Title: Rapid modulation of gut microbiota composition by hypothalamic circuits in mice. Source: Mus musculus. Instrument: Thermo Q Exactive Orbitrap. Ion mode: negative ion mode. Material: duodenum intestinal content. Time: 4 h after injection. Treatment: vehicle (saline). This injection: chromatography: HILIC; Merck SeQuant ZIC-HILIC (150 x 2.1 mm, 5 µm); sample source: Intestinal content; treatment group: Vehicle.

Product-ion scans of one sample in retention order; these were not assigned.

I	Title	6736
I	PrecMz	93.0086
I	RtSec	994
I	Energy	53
m/e	Rel. Int.
53.7336	44
65.0147	100
67.5899	55
69.4706	53
78.0165	58
$$$$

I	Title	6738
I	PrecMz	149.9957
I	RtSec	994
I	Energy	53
m/e	Rel. Int.
53.5628	55
69.3353	64
76.4948	59
88.9474	64
97.2654	74
103.5664	68
112.3473	73
114.3159	61
123.2949	60
140.1006	66
149.9961	100
$$$$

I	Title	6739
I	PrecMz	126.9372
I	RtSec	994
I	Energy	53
m/e	Rel. Int.
51.2390	9
54.1133	9
63.1151	10
63.1185	10
63.4943	10
70.2686	12
82.9466	100
94.0829	11
$$$$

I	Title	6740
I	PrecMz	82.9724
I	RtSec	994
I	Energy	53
m/e	Rel. Int.
53.0511	87
69.0691	98
79.0667	100
$$$$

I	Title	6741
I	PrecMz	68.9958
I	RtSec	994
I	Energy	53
m/e	Rel. Int.
69.0094	100
69.3494	56
$$$$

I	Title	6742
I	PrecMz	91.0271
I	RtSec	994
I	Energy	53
m/e	Rel. Int.
58.7991	96
65.9078	96
71.4848	100
$$$$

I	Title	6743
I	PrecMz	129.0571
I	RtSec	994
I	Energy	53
m/e	Rel. Int.
60.5205	15
61.9698	14
65.3906	15
74.3800	17
84.9438	100
85.2402	16
88.1800	17
90.2808	18
91.9928	37
115.3140	17
$$$$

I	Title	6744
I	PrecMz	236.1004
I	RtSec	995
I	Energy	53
m/e	Rel. Int.
61.9883	100
91.9893	7
91.9942	4
135.1782	4
$$$$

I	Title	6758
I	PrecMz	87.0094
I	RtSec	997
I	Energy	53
m/e	Rel. Int.
51.8736	22
64.2279	26
80.7871	27
87.0099	100
$$$$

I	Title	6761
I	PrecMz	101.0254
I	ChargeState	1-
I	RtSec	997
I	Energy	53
m/e	Rel. Int.
57.9165	66
60.7686	69
61.1171	71
82.5429	82
91.9913	100
$$$$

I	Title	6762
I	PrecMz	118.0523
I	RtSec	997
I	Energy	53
m/e	Rel. Int.
72.0094	67
74.0251	100
98.9492	33
118.0516	31
$$$$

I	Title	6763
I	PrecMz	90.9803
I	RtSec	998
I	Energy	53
m/e	Rel. Int.
54.6895	86
54.7140	100
58.8147	80
60.8532	79
60.9196	79
63.5521	73
66.1011	88
74.4653	99
88.1120	84
$$$$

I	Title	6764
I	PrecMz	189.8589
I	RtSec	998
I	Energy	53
m/e	Rel. Int.
61.9883	100
72.0165	13
91.9905	19
143.8660	40
161.8769	28
$$$$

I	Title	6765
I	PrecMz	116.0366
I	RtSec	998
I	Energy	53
m/e	Rel. Int.
79.0770	76
91.9914	100
92.0838	95
95.4342	73
$$$$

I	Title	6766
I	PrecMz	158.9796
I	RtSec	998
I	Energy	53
m/e	Rel. Int.
51.9587	54
91.9907	97
102.9901	100
123.9133	90
$$$$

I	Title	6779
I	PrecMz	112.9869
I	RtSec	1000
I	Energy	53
m/e	Rel. Int.
68.9958	100
112.9870	4
$$$$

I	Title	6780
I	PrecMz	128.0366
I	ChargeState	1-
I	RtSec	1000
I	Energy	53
m/e	Rel. Int.
57.6511	11
60.5459	11
60.9376	11
62.2016	11
75.6192	13
91.9904	17
108.3648	12
128.0369	100
$$$$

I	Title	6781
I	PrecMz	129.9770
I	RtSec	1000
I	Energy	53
m/e	Rel. Int.
61.9883	100
81.7383	4
123.9769	5
$$$$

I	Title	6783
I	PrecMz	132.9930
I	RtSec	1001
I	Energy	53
m/e	Rel. Int.
68.9959	76
71.0140	99
91.9922	20
115.0051	100
$$$$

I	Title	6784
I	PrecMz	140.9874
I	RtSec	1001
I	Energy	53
m/e	Rel. Int.
59.9833	48
91.9904	100
96.0215	59
136.6458	61
$$$$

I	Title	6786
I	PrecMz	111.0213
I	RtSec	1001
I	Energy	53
m/e	Rel. Int.
59.4131	33
62.3282	38
67.1330	36
71.6697	40
76.7902	35
78.9592	53
91.5660	36
111.0217	100
$$$$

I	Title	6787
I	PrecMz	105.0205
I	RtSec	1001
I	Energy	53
m/e	Rel. Int.
50.4845	11
59.0138	100
60.1798	11
83.5949	11
91.9886	15
105.0205	19
$$$$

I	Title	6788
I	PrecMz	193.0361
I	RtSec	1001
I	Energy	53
m/e	Rel. Int.
57.8152	70
61.9884	73
70.3480	73
91.9916	100
98.7184	86
101.0649	75
$$$$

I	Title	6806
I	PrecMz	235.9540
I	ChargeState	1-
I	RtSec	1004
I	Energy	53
m/e	Rel. Int.
56.4756	4
61.9883	100
78.6779	4
91.9918	5
94.3928	4
106.5845	4
113.8499	4
157.6265	5
$$$$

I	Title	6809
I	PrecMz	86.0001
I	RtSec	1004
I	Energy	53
m/e	Rel. Int.
56.7888	26
61.0658	25
66.5101	25
74.7917	26
77.4251	36
79.1155	25
82.3309	29
82.4930	23
82.5806	24
86.0005	100
$$$$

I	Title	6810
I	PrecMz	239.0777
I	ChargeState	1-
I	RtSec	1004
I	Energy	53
m/e	Rel. Int.
64.8151	48
75.8310	54
81.6120	56
91.9897	100
126.0469	64
139.0722	59
212.5247	67
$$$$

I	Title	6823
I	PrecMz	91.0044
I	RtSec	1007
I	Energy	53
m/e	Rel. Int.
54.5104	72
54.5983	65
55.2322	69
67.0158	100
86.3140	71
$$$$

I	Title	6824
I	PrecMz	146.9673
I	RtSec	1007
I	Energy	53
m/e	Rel. Int.
61.9884	100
$$$$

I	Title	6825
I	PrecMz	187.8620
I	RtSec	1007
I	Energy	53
m/e	Rel. Int.
61.9883	100
63.9425	3
141.8696	61
159.8799	46
162.9817	3
187.8622	6
$$$$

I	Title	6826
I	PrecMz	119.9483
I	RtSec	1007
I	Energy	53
m/e	Rel. Int.
52.5490	6
61.7930	6
61.9885	100
79.0287	6
87.5589	6
89.7379	6
90.3571	6
108.0907	7
$$$$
